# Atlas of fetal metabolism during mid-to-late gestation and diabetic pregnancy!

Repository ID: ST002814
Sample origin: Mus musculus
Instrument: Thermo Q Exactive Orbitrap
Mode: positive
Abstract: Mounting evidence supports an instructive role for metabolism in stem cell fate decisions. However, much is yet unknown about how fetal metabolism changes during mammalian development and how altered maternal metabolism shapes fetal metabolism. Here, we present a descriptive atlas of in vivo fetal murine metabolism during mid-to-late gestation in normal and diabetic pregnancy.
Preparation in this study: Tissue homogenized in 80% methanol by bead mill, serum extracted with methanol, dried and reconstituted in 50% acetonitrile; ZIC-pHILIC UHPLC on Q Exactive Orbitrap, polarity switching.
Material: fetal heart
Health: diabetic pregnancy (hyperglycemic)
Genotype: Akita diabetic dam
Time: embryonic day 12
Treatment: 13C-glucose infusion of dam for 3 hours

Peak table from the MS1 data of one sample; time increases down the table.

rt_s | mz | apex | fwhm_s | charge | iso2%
328 | 95.0607 | 1.4e4 | 22 | - | -
328 | 201.1592 | 1.4e4 | 16 | - | -
331 | 188.0913 | 1.0e5 | 28 | - | -
331 | 118.0984 | 7.1e4 | 16 | - | -
331 | 212.0110 | 6.9e4 | 35 | - | -
331 | 212.0521 | 6.2e4 | 47 | - | -
331 | 222.0966 | 5.8e4 | 35 | - | -
331 | 206.1383 | 5.6e4 | 28 | - | -
331 | 589.2188 | 4.5e4 | 25 | - | -
331 | 277.0846 | 4.2e4 | 25 | - | -
331 | 218.1132 | 4.2e4 | 19 | - | -
331 | 217.0676 | 4.0e4 | 28 | - | -
331 | 190.0981 | 2.9e4 | 25 | - | -
331 | 376.1161 | 2.7e4 | 29 | - | -
331 | 312.1644 | 2.6e4 | 16 | - | -
331 | 286.1137 | 2.5e4 | 32 | - | -
331 | 430.2536 | 1.8e4 | 13 | - | -
331 | 100.1123 | 1.7e4 | 41 | - | -
331 | 213.0649 | 1.6e4 | 28 | - | -
331 | 152.1278 | 1.5e4 | 25 | - | -
331 | 416.0874 | 1.5e4 | 13 | - | -
331 | 227.1018 | 1.4e4 | 16 | - | -
331 | 158.0961 | 1.3e4 | 22 | - | -
334 | 194.1019 | 2.1e5 | 25 | 1 | 13
334 | 282.1188 | 1.6e5 | 25 | 1 | -
334 | 400.1136 | 1.4e5 | 25 | 1 | -
334 | 198.1233 | 4.9e4 | 28 | - | -
334 | 705.2284 | 4.9e4 | 41 | 3 | -
334 | 288.2021 | 3.4e4 | 25 | - | -
334 | 177.0865 | 2.7e4 | 35 | - | -
334 | 904.2869 | 2.5e4 | 28 | 2 | -
334 | 615.1829 | 2.4e4 | 97 | - | -
334 | 731.2604 | 2.3e4 | 12 | - | -
334 | 395.1410 | 2.3e4 | 13 | - | -
334 | 456.1028 | 2.3e4 | 19 | - | -
334 | 306.1901 | 2.1e4 | 13 | - | -
334 | 421.1994 | 1.4e4 | 25 | - | -
337 | 358.1055 | 8.4e4 | 22 | - | -
337 | 341.1730 | 7.2e4 | 22 | - | -
337 | 266.0738 | 6.4e4 | 25 | - | -
337 | 482.1535 | 5.6e4 | 29 | - | -
337 | 269.1347 | 5.0e4 | 16 | - | -
337 | 267.0579 | 3.7e4 | 19 | - | -
337 | 500.2952 | 3.0e4 | 22 | - | -
337 | 244.1106 | 2.8e4 | 25 | - | -
337 | 352.1700 | 2.7e4 | 13 | - | -
337 | 399.3568 | 2.4e4 | 25 | - | -
337 | 357.2206 | 2.3e4 | 25 | - | -
337 | 477.1610 | 2.0e4 | 16 | - | -
337 | 611.2010 | 1.6e4 | 13 | - | -
337 | 245.0763 | 1.4e4 | 16 | - | -
337 | 162.0497 | 1.3e4 | 13 | - | -
340 | 118.0782 | 2.3e5 | 19 | - | -
340 | 508.1800 | 1.0e5 | 22 | 1 | -
340 | 244.1283 | 6.6e4 | 32 | - | -
340 | 433.1139 | 6.2e4 | 29 | - | -
340 | 347.0694 | 5.2e4 | 29 | - | -
340 | 147.0761 | 4.2e4 | 69 | - | -
340 | 212.0749 | 3.0e4 | 16 | - | -
340 | 235.0921 | 2.7e4 | 25 | - | -
340 | 181.0491 | 2.5e4 | 16 | - | -
340 | 171.0889 | 2.4e4 | 26 | - | -
340 | 84.0812 | 1.9e4 | 16 | - | -
344 | 116.0361 | 1.5e5 | 26 | - | -
344 | 316.1145 | 7.6e4 | 20 | - | -
344 | 216.1225 | 4.4e4 | 29 | - | -
344 | 422.1578 | 4.2e4 | 35 | - | -
344 | 359.1548 | 4.0e4 | 16 | - | -
344 | 185.1645 | 1.7e4 | 16 | - | -
347 | 203.1021 | 5.4e4 | 35 | - | -
347 | 786.1621 | 5.0e4 | 26 | - | -
347 | 530.1618 | 4.8e4 | 23 | - | -
347 | 335.0486 | 4.6e4 | 26 | - | -
347 | 163.0385 | 3.5e4 | 29 | - | -
347 | 341.0567 | 2.4e4 | 23 | - | -
347 | 90.0553 | 2.4e4 | 54 | - | -
347 | 245.1489 | 1.9e4 | 38 | - | -
347 | 504.3225 | 1.5e4 | 32 | - | -
347 | 337.1595 | 1.5e4 | 13 | - | -
350 | 115.0504 | 1.2e5 | 29 | - | -
350 | 203.1385 | 1.2e5 | 29 | - | -
350 | 267.1190 | 1.1e5 | 23 | - | -
350 | 526.1950 | 2.4e4 | 16 | - | -
350 | 350.1545 | 2.3e4 | 13 | - | -
353 | 116.0625 | 2.2e5 | 29 | - | -
353 | 165.0541 | 1.5e5 | 10 | - | -
353 | 354.2011 | 1.4e5 | 32 | - | -
353 | 286.1751 | 1.3e5 | 36 | - | -
353 | 248.1232 | 9.4e4 | 26 | - | -
353 | 397.3413 | 5.8e4 | 26 | - | -
353 | 729.2416 | 4.5e4 | 26 | 1 | -
353 | 174.0382 | 4.4e4 | 32 | - | -
353 | 257.0736 | 3.1e4 | 29 | - | -
353 | 207.1235 | 2.9e4 | 73 | - | -
353 | 173.0806 | 1.4e4 | 41 | - | -
357 | 182.0478 | 1.6e5 | 23 | - | -
357 | 120.0840 | 1.2e5 | 29 | - | -
357 | 272.0791 | 6.2e4 | 29 | - | -
357 | 271.1424 | 5.8e4 | 13 | - | -
357 | 147.0437 | 5.5e4 | 26 | - | -
